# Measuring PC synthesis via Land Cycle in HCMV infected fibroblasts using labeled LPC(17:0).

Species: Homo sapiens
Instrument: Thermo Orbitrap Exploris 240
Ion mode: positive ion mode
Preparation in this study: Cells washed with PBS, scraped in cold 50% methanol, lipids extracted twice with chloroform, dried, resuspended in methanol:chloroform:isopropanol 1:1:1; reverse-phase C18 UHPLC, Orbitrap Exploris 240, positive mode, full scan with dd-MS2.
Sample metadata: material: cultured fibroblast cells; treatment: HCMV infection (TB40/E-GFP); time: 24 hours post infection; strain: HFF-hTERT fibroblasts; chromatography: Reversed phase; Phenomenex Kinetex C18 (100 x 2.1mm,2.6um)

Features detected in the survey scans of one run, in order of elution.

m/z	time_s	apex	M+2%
1080.7974	328	3.1e5	15
540.9025	328	2.3e5	-
568.4782	328	6.3e4	-
296.2946	328	6.2e4	-
473.4312	329	9.6e4	-
487.4468	330	4.9e5	-
1036.7704	330	4.8e5	18
664.5097	330	2.5e5	-
317.3049	330	2.0e5	-
337.2712	330	1.2e5	-
518.8896	330	1.1e5	-
365.2833	330	6.0e4	-
397.2924	331	2.7e5	-
476.4309	331	1.7e5	-
530.4204	331	1.1e5	-
417.3363	331	8.4e4	-
309.2789	331	6.0e4	-
505.3896	332	5.5e5	-
992.7442	332	5.0e5	20
315.2317	332	6.1e4	-
567.5820	332	1.2e5	-
662.5000	332	1.1e5	-
734.4963	332	6.9e4	-
948.7180	333	6.1e5	17
306.2766	333	5.5e5	-
483.3764	333	4.3e5	-
693.5304	333	2.8e5	-
226.2529	333	5.8e4	-
295.1942	334	2.2e5	-
431.1692	334	1.3e5	-
301.2112	334	8.5e4	-
499.1565	334	8.0e4	-
620.4282	334	6.6e4	-
709.5930	334	5.8e4	-
674.4836	334	5.7e4	-
692.4852	335	1.9e5	-
355.2519	335	1.6e5	-
363.1818	335	1.4e5	-
551.4346	335	1.4e5	-
724.5117	335	1.1e5	-
